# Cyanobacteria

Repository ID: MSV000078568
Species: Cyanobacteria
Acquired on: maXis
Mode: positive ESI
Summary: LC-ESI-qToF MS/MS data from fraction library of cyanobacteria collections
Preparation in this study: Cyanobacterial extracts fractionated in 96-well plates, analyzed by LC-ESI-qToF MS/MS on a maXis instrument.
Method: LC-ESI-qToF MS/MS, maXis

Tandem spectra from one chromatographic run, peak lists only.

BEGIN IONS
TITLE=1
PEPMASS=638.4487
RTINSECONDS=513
352.2296 100
638.4481 69
353.2375 35
368.2231 25
227.1437 24
635.5165 21
114.0357 19
285.1690 18
430.9137 15
370.2374 15
524.3339 15
386.2371 14
636.4194 14
226.1620 12
636.5057 12
119.0855 11
319.1690 11
210.1138 10
235.0780 10
625.4124 10
238.1800 10
143.0750 10
278.1638 10
100.0208 10
261.0958 10
335.1559 10
166.0897 9
303.1776 9
313.2771 9
286.1805 9
350.2856 9
354.2367 9
590.8176 9
635.2707 9
109.1082 9
432.2263 9
END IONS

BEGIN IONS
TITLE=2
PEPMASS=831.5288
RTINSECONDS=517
831.5252 100
566.3528 36
567.3555 30
639.3552 19
310.2430 15
799.4950 13
226.9466 13
639.3732 12
313.2844 11
179.1069 11
232.1060 10
184.0694 10
288.1576 10
419.3061 10
813.9161 10
273.1047 10
320.2224 10
593.3311 10
809.7252 10
827.5612 10
91.0508 9
302.8934 9
497.3149 9
104.1045 9
211.1971 9
274.1451 9
398.1778 9
829.3740 9
357.2405 9
573.3005 9
631.4497 9
780.9698 9
207.0581 9
515.3588 9
322.1914 9
425.1587 9
END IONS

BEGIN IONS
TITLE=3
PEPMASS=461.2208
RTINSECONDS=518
461.2173 100
425.2421 48
427.2374 18
423.2838 18
458.3378 18
426.2416 16
350.2768 14
388.2477 14
398.9565 13
135.0587 13
389.2876 13
458.1679 13
366.2683 12
106.0365 12
322.3985 12
326.2518 12
386.7627 12
410.7100 12
94.0647 12
353.3156 12
401.1620 11
131.0804 11
448.2999 11
455.3907 11
350.3177 11
364.1649 11
278.2400 11
381.2907 11
386.2501 11
410.7665 11
217.1419 10
264.9206 10
362.9239 10
446.2415 10
196.1448 10
197.1272 10
END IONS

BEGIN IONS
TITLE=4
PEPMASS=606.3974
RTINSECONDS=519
606.3977 100
591.2610 63
550.2550 59
559.2335 45
531.2311 41
604.4233 41
397.2607 40
278.2898 37
279.1770 36
258.0716 36
601.5380 36
603.4131 36
416.7097 34
563.3806 31
592.2665 31
591.9354 31
181.0164 30
439.7566 30
336.9326 29
443.3996 29
519.2494 29
604.3638 29
332.1490 28
437.8929 28
459.2129 28
564.2434 28
349.2159 26
592.5505 26
200.9489 26
241.0540 26
394.8564 26
423.1540 26
546.7509 26
549.2410 26
565.3692 26
604.4661 26
END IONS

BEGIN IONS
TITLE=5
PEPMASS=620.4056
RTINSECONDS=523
620.4002 100
313.1487 11
617.4420 9
618.4612 9
248.0819 8
399.0871 8
617.9374 8
503.2483 8
149.0997 8
292.1292 7
585.3718 7
95.0885 7
183.0840 7
580.4894 7
605.2627 7
129.9637 7
247.1673 7
356.1453 7
617.8286 7
320.1256 7
179.0479 7
185.1149 7
459.2250 7
242.2139 6
352.2533 6
393.1411 6
477.1530 6
553.2734 6
584.3780 6
222.1562 6
309.1181 6
493.2558 6
249.1458 6
278.1300 6
369.2832 6
415.2679 6
END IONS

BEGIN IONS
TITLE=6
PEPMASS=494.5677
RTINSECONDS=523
494.5621 100
226.9479 16
361.2456 9
158.9621 8
288.9269 8
439.7392 7
455.9849 7
416.7253 7
421.7052 6
288.1233 6
295.2036 6
433.3227 6
143.0833 6
373.2141 6
492.3191 6
232.1298 6
330.3083 6
492.3633 6
286.2445 6
366.1611 6
412.2517 6
449.2157 6
474.8168 6
400.2689 6
452.3201 6
358.8361 5
425.2482 5
403.2210 5
492.4163 5
263.1440 5
268.3034 5
476.2621 5
222.1088 5
381.2937 5
388.2628 5
128.9469 5
END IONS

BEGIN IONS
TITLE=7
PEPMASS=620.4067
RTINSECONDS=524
620.4028 100
617.4543 7
617.3365 5
291.1389 5
463.2232 5
618.4359 5
184.1418 5
339.2864 4
617.4247 4
314.2741 4
320.1266 4
274.1158 4
313.3080 4
584.3773 4
601.2365 4
185.1290 4
191.1817 4
415.3261 4
437.2607 4
486.8685 4
505.2516 4
251.0099 4
278.2239 4
363.2052 4
459.3246 4
313.1583 4
145.1051 4
341.1404 4
361.2240 4
390.2117 4
454.0122 4
481.3690 4
497.3770 4
356.2230 3
406.1934 3
434.3937 3
END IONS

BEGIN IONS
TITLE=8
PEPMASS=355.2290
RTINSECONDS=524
355.2267 100
335.2989 13
223.1757 10
145.1075 9
206.1286 9
353.2597 9
225.1873 9
340.1229 8
324.1921 7
165.1319 7
128.0493 7
243.1635 6
278.7155 6
288.9208 6
332.3056 6
130.0821 6
142.0666 6
187.1167 6
313.2834 6
314.3552 6
234.1637 5
151.1096 5
220.9364 5
240.9123 5
353.3573 5
325.2073 5
END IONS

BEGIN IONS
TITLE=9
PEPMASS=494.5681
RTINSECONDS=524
494.5628 100
492.4179 15
376.4020 10
408.7567 10
491.3018 10
220.9423 10
396.3891 9
492.3145 9
105.0654 9
478.3311 9
286.2253 8
198.0480 8
433.3821 8
451.3020 8
257.1265 8
455.3363 8
276.0701 8
325.2137 8
393.2648 8
243.0703 7
173.0146 7
237.1151 7
314.7012 7
401.0909 7
226.9543 6
288.9194 6
449.2331 5
END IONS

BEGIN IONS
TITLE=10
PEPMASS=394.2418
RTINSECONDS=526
394.2384 100
266.1544 16
159.1183 13
348.1929 13
392.2825 11
97.0651 10
274.1026 10
227.1568 10
280.1994 10
180.0834 9
322.1918 9
133.0959 9
189.0848 9
168.0890 8
220.0645 8
139.0556 8
158.9677 8
312.1823 8
119.0824 8
307.1907 8
373.2845 8
376.2293 8
184.8880 8
173.1350 8
320.2025 8
331.1745 8
366.2153 8
161.1306 7
302.1564 7
341.4088 7
378.2462 7
140.0149 7
140.0549 7
168.0425 7
251.1960 7
332.2149 7
END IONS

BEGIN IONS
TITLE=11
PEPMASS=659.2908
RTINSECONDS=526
339.2864 100
340.2894 78
347.2563 45
341.2938 37
659.2881 29
345.2386 15
638.6331 10
336.7761 9
515.3292 9
609.3996 9
346.2675 9
383.1554 8
474.3804 8
557.2688 8
325.2681 8
363.2128 8
626.3792 8
643.5113 8
133.0821 8
398.2737 8
257.0594 8
313.2693 8
348.2724 8
205.0185 8
657.4352 8
523.3785 7
597.3044 7
97.1004 7
369.7014 7
426.2105 7
174.1264 7
342.2920 7
486.4075 7
513.3006 7
203.1050 7
644.3800 7
END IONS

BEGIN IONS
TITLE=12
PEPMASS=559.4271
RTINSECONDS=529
559.4239 100
557.3339 35
556.3320 29
297.1217 17
296.1184 16
556.3881 14
210.9913 12
217.0828 10
526.3131 10
221.1131 10
310.2703 10
335.2170 10
137.0439 10
178.9839 10
393.3659 10
288.9150 9
465.8168 9
524.3151 9
286.0960 9
289.9233 9
359.2130 9
226.9503 9
251.8832 9
482.3843 9
556.8721 9
342.1913 9
353.1540 9
312.8737 9
517.7773 9
237.1112 8
380.4079 8
352.9034 8
419.1421 8
299.1631 8
155.1780 8
314.1993 8
END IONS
